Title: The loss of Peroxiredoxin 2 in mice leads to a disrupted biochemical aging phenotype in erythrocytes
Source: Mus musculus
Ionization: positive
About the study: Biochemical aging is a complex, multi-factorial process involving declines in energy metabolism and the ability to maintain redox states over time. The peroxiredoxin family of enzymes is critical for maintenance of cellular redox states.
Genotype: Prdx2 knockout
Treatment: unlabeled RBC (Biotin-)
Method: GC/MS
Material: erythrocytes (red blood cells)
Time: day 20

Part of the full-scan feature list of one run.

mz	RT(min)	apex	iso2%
86.1	4.61	1.0e5	-
267.2	4.61	6.7e4	-
146.3	4.61	1.8e5	-
217.2	4.61	1.6e5	-
66.1	4.61	9.8e4	-
145.9	4.62	1.6e5	-
189.2	4.62	1.0e5	-
132.9	4.62	8.9e4	-
170.2	4.62	8.3e4	-
131.1	4.62	8.9e4	-
169.8	4.62	6.6e4	-
119.7	4.63	8.9e4	-
206.6	4.64	1.9e5	-
190.2	4.65	7.8e4	-
55.0	4.65	7.7e4	-
117.0	4.65	6.3e4	-
163.1	4.65	2.0e5	15
167.1	4.65	6.5e4	-
133.1	4.66	1.1e5	-
100.1	4.66	8.4e4	-
96.1	4.67	1.1e5	-
101.1	4.70	2.2e5	-
59.1	4.70	2.9e5	-
142.1	4.70	2.7e5	-
203.3	4.70	2.2e5	-
103.0	4.70	9.7e4	-
141.1	4.70	7.7e4	-
89.2	4.70	7.3e4	-
146.3	4.70	1.5e5	-
61.0	4.70	8.5e4	-
280.9	4.71	1.1e5	-
283.2	4.72	6.5e4	-
282.1	4.72	6.3e4	-
206.2	4.73	8.0e4	-
108.0	4.74	1.5e5	-
95.0	4.74	8.5e4	-
241.1	4.74	2.6e5	12
106.1	4.74	2.5e5	-
91.0	4.74	2.3e5	-
96.1	4.74	1.7e5	-
180.1	4.74	1.5e5	-
92.1	4.74	1.2e5	-
165.1	4.74	1.2e5	-
167.9	4.74	1.1e5	-
95.5	4.74	1.0e5	-
65.2	4.74	1.0e5	-
183.1	4.74	9.6e4	-
105.2	4.74	9.5e4	-
174.3	4.74	8.0e4	-
186.1	4.74	8.0e4	-
266.4	4.74	7.5e4	-
250.9	4.74	7.3e4	-
222.0	4.74	7.2e4	-
252.6	4.74	7.2e4	-
115.5	4.75	3.1e5	-
64.1	4.75	2.9e5	-
241.3	4.75	2.8e5	11
111.2	4.75	2.7e5	-
90.0	4.75	2.7e5	-
125.2	4.75	2.7e5	-
254.3	4.75	2.3e5	-
67.0	4.75	2.3e5	-
185.2	4.75	2.2e5	-
194.1	4.75	2.1e5	-
66.0	4.75	2.1e5	-
112.1	4.75	2.0e5	-
134.1	4.75	2.0e5	-
101.0	4.75	1.9e5	-
52.1	4.75	1.9e5	-
98.1	4.75	1.9e5	-
253.2	4.75	1.9e5	-
80.2	4.75	1.8e5	-
51.2	4.75	1.8e5	-
89.1	4.75	1.4e5	-
105.0	4.75	1.4e5	-
102.2	4.75	1.4e5	-
110.1	4.75	1.4e5	-
141.7	4.75	1.3e5	-
181.1	4.75	1.2e5	-
124.2	4.75	1.0e5	-
65.0	4.75	1.0e5	-
210.2	4.75	9.7e4	13
268.3	4.75	8.8e4	-
93.2	4.75	8.2e4	-
184.1	4.75	8.0e4	-
141.0	4.75	8.0e4	-
160.2	4.75	7.2e4	-
205.0	4.75	7.0e4	-
209.3	4.75	6.5e4	-
193.1	4.75	1.7e5	-
267.2	4.75	1.3e5	-
191.2	4.76	1.9e5	-
101.6	4.76	1.2e5	-
192.1	4.76	2.3e5	-
103.1	4.76	2.1e5	-
133.1	4.76	2.0e5	-
99.7	4.76	1.9e5	-
94.0	4.76	1.8e5	-
173.9	4.76	9.6e4	-
189.1	4.76	7.5e4	-
146.1	4.77	2.0e5	-
163.1	4.77	1.1e5	-
68.1	4.78	1.8e5	-
169.4	4.78	1.1e5	-
170.5	4.79	1.7e5	-
281.3	4.79	8.4e4	-
209.1	4.80	7.6e4	-
126.2	4.80	7.2e4	-
206.6	4.80	1.5e5	-
86.1	4.85	2.1e5	-
85.3	4.85	9.2e4	-
86.9	4.85	7.3e4	-
188.3	4.85	1.5e5	-
91.1	4.86	1.5e5	-
193.1	4.86	9.2e4	-
89.0	4.86	2.4e5	-
61.1	4.86	1.7e5	-
57.2	4.86	1.5e5	-
91.2	4.86	1.4e5	-
107.1	4.86	1.3e5	-
66.2	4.86	1.1e5	-
80.3	4.86	1.1e5	-
79.1	4.86	1.1e5	-
281.4	4.86	7.2e4	-
54.2	4.87	2.6e5	-
76.1	4.87	1.8e5	-
90.5	4.87	1.0e5	-
53.1	4.87	9.6e4	-
60.3	4.87	7.9e4	-
97.1	4.87	6.3e4	-
120.1	4.88	1.1e5	-
74.1	4.89	2.8e5	-
203.1	4.89	2.1e5	-
101.1	4.89	1.5e5	-
116.1	4.89	1.1e5	-
189.2	4.89	6.2e4	-
56.1	4.90	3.0e5	-
142.5	4.90	1.3e5	-
87.1	4.90	1.2e5	-
71.1	4.90	1.2e5	-
103.0	4.90	8.0e4	-
54.1	4.90	6.4e4	-
167.0	4.90	8.4e4	-
84.1	4.90	8.1e4	-
221.2	4.90	6.8e4	-
68.1	4.90	6.2e4	-
194.3	4.90	6.5e4	-
281.1	4.92	1.8e5	-
190.4	4.92	6.9e4	-
131.9	4.92	9.2e4	-
66.9	4.92	8.2e4	-
355.1	4.92	7.9e4	-
58.1	4.92	2.9e5	-
131.0	4.92	2.4e5	-
133.1	4.92	1.9e5	-
177.1	4.92	1.2e5	-
85.7	4.92	1.2e5	-
116.9	4.92	1.1e5	-
87.1	4.92	1.1e5	-
145.1	4.92	1.1e5	-
119.0	4.92	8.5e4	-
61.1	4.92	8.4e4	-
175.3	4.92	7.9e4	-
60.0	4.92	6.9e4	-
80.7	4.93	1.9e5	-
86.1	4.93	1.4e5	-
71.4	4.93	1.4e5	-
57.1	4.93	1.4e5	-
105.1	4.93	9.1e4	-
78.2	4.93	8.1e4	-
174.3	4.93	7.3e4	-
132.4	4.93	7.2e4	-
100.1	4.93	1.7e5	-
115.0	4.93	1.2e5	-
95.9	4.93	9.8e4	-
267.1	4.93	9.8e4	-
189.1	4.94	7.0e4	-
209.1	4.94	7.4e4	-
99.7	4.95	6.7e4	-
193.1	4.97	7.1e4	-
206.2	4.98	9.0e4	-
170.0	4.98	9.1e4	-
208.1	4.99	1.4e5	-
82.2	5.00	6.2e4	-
72.0	5.02	2.8e5	-
144.1	5.02	1.4e5	-
174.2	5.02	3.0e5	20
59.1	5.02	1.9e5	-
56.1	5.02	1.0e5	-
131.1	5.02	9.2e4	-
96.1	5.02	8.8e4	-
203.1	5.02	7.9e4	-
146.4	5.02	1.7e5	-
209.1	5.04	9.3e4	13
355.0	5.04	2.7e5	27
145.8	5.05	1.0e5	-
193.1	5.05	8.4e4	-
355.6	5.05	7.3e4	-
89.0	5.05	9.3e4	-
190.2	5.05	9.0e4	-
100.1	5.05	7.0e4	-
78.0	5.07	8.0e4	-
170.1	5.07	7.0e4	-
97.1	5.08	6.4e4	-
100.1	5.09	2.7e5	28
156.2	5.09	1.1e5	-
186.2	5.09	3.1e5	-
59.1	5.09	2.2e5	-
55.1	5.09	1.0e5	-
115.2	5.09	9.9e4	-
71.1	5.09	9.7e4	-
57.2	5.09	8.0e4	-
187.3	5.09	7.3e4	-
157.1	5.09	9.4e4	-
70.0	5.09	8.8e4	-
85.3	5.10	7.5e4	-
56.6	5.10	1.0e5	-
131.1	5.11	1.2e5	-
58.1	5.11	1.1e5	-
51.2	5.11	7.0e4	-
148.1	5.11	2.2e5	-
216.2	5.11	9.9e4	-
149.0	5.11	9.1e4	-
231.2	5.11	8.9e4	-
56.1	5.11	8.6e4	-
66.2	5.11	7.1e4	-
69.0	5.12	2.1e5	-
133.1	5.12	1.4e5	-
114.1	5.12	8.3e4	-
282.2	5.12	6.8e4	-
132.7	5.13	8.4e4	-
267.1	5.13	1.4e5	-
145.9	5.13	8.8e4	-
204.3	5.13	7.3e4	-
96.1	5.14	6.9e4	-
193.2	5.14	8.6e4	-
355.2	5.14	8.1e4	-
146.5	5.15	1.9e5	-
206.1	5.16	6.7e4	-
195.1	5.17	8.2e4	-
70.1	5.17	7.9e4	-
94.9	5.17	7.5e4	-
117.0	5.17	6.7e4	-
209.1	5.18	8.5e4	-
115.2	5.21	6.3e4	-
76.8	5.21	1.5e5	-
71.5	5.22	8.2e4	-
192.1	5.22	2.9e5	-
100.2	5.22	1.3e5	-
74.1	5.23	2.0e5	-
242.0	5.23	1.4e5	-
193.5	5.23	8.9e4	-
95.9	5.23	6.6e4	-
280.8	5.24	8.6e4	-
190.9	5.25	9.7e4	-
117.2	5.25	9.0e4	-
131.1	5.27	9.3e4	-
58.2	5.28	8.0e4	-
85.9	5.29	6.7e4	-
78.0	5.29	6.5e4	-
195.1	5.30	7.0e4	-
99.2	5.30	6.8e4	-
196.2	5.30	2.1e5	18
70.1	5.30	1.3e5	-
82.1	5.30	9.8e4	-
55.1	5.30	8.3e4	-
209.1	5.31	9.5e4	-
193.2	5.31	8.3e4	-
129.1	5.31	6.4e4	-
100.1	5.32	1.1e5	-
190.5	5.32	7.0e4	-
145.8	5.32	1.0e5	-
120.1	5.32	9.7e4	-
78.9	5.32	8.6e4	-
86.2	5.32	8.1e4	-
369.2	5.32	7.8e4	-
105.0	5.32	3.0e5	-
72.1	5.32	2.8e5	-
188.2	5.32	2.0e5	-
69.0	5.32	2.0e5	-
57.1	5.32	1.5e5	-
216.0	5.32	1.3e5	-
59.1	5.32	1.0e5	-
115.0	5.32	9.7e4	-
117.1	5.32	8.9e4	-
79.2	5.32	8.5e4	-
116.1	5.32	6.3e4	-
78.1	5.33	2.4e5	-
89.1	5.33	1.9e5	-
51.1	5.33	1.3e5	-
104.0	5.33	9.6e4	-
64.2	5.33	9.3e4	-
114.3	5.33	8.2e4	-
66.1	5.33	7.3e4	-
63.2	5.33	7.3e4	-
133.1	5.33	1.6e5	-
103.1	5.33	1.1e5	-
50.6	5.33	1.0e5	-
56.1	5.33	8.3e4	-
146.6	5.34	2.4e5	-
96.1	5.34	6.7e4	-
170.1	5.36	6.4e4	-
117.1	5.36	7.2e4	-
130.3	5.36	6.4e4	-
188.2	5.38	2.0e5	-
202.1	5.38	9.0e4	-
146.1	5.38	7.8e4	-
144.4	5.38	1.4e5	-
143.6	5.38	6.4e4	-
144.2	5.39	1.5e5	-
145.4	5.39	6.2e4	-
211.3	5.39	8.4e4	-
211.0	5.40	7.6e4	-
95.5	5.40	8.6e4	-
96.2	5.41	9.8e4	-
116.0	5.42	8.4e4	-
340.0	5.42	6.3e4	-
171.2	5.42	6.2e4	-
191.1	5.43	2.1e5	-
224.2	5.43	2.0e5	-
208.1	5.43	1.9e5	-
116.2	5.43	1.7e5	-
232.1	5.43	1.6e5	-
252.1	5.43	1.5e5	-
209.1	5.43	1.5e5	-
133.2	5.43	1.5e5	-
220.1	5.43	1.4e5	-
168.3	5.43	1.2e5	-
130.1	5.43	1.2e5	-
189.1	5.43	1.2e5	-
149.1	5.43	1.1e5	-
102.2	5.43	9.9e4	-
155.1	5.43	9.1e4	-
247.0	5.43	9.1e4	-
189.9	5.43	7.8e4	-
144.0	5.43	7.6e4	-
174.2	5.43	6.9e4	-
205.2	5.43	1.7e5	-
100.1	5.43	1.6e5	-
146.1	5.43	1.5e5	-
193.1	5.43	1.4e5	-
131.1	5.43	1.4e5	-
59.1	5.43	1.4e5	-
132.7	5.43	1.2e5	-
219.4	5.43	9.8e4	-
119.1	5.43	9.4e4	-
101.1	5.43	8.3e4	-
253.1	5.43	7.5e4	-
105.2	5.43	7.1e4	-
233.1	5.43	6.8e4	-
251.1	5.43	6.5e4	-
158.2	5.43	6.4e4	-
295.0	5.44	7.0e4	-
84.1	5.45	1.7e5	-
125.5	5.45	1.2e5	-
55.2	5.45	7.4e4	-
98.1	5.45	6.5e4	-
71.1	5.46	2.4e5	-
99.1	5.46	1.7e5	-
56.1	5.46	2.7e5	-
70.1	5.46	2.0e5	-
98.4	5.46	9.8e4	-
127.1	5.46	7.5e4	-
86.1	5.46	2.4e5	-
146.7	5.46	2.2e5	-
57.1	5.46	9.1e4	-
66.0	5.47	9.4e4	-
281.1	5.49	1.8e5	-
146.1	5.49	9.3e4	-
211.1	5.49	1.1e5	-
131.2	5.49	8.3e4	-
265.0	5.49	6.7e4	-
282.1	5.49	6.5e4	-
149.2	5.53	7.6e4	-
84.2	5.53	1.2e5	-
176.2	5.53	1.2e5	-
114.1	5.53	8.5e4	-
218.2	5.53	7.5e4	-
86.0	5.53	6.9e4	-
117.1	5.53	6.7e4	-
102.1	5.54	2.6e5	-
103.0	5.54	6.5e4	-
96.1	5.55	9.3e4	-
68.6	5.56	9.4e4	-
145.9	5.56	7.4e4	-
392.1	5.56	1.0e5	-
66.8	5.56	6.8e4	-
220.3	5.56	2.6e5	-
99.8	5.56	1.7e5	-
204.6	5.56	6.6e4	-
336.2	5.57	2.9e5	-
191.1	5.57	2.5e5	-
146.2	5.57	2.1e5	-
133.1	5.57	1.7e5	27
189.1	5.57	1.4e5	-
216.1	5.57	1.0e5	-
57.1	5.57	9.2e4	-
205.5	5.57	9.1e4	-
172.1	5.57	8.9e4	-
117.1	5.57	8.4e4	-
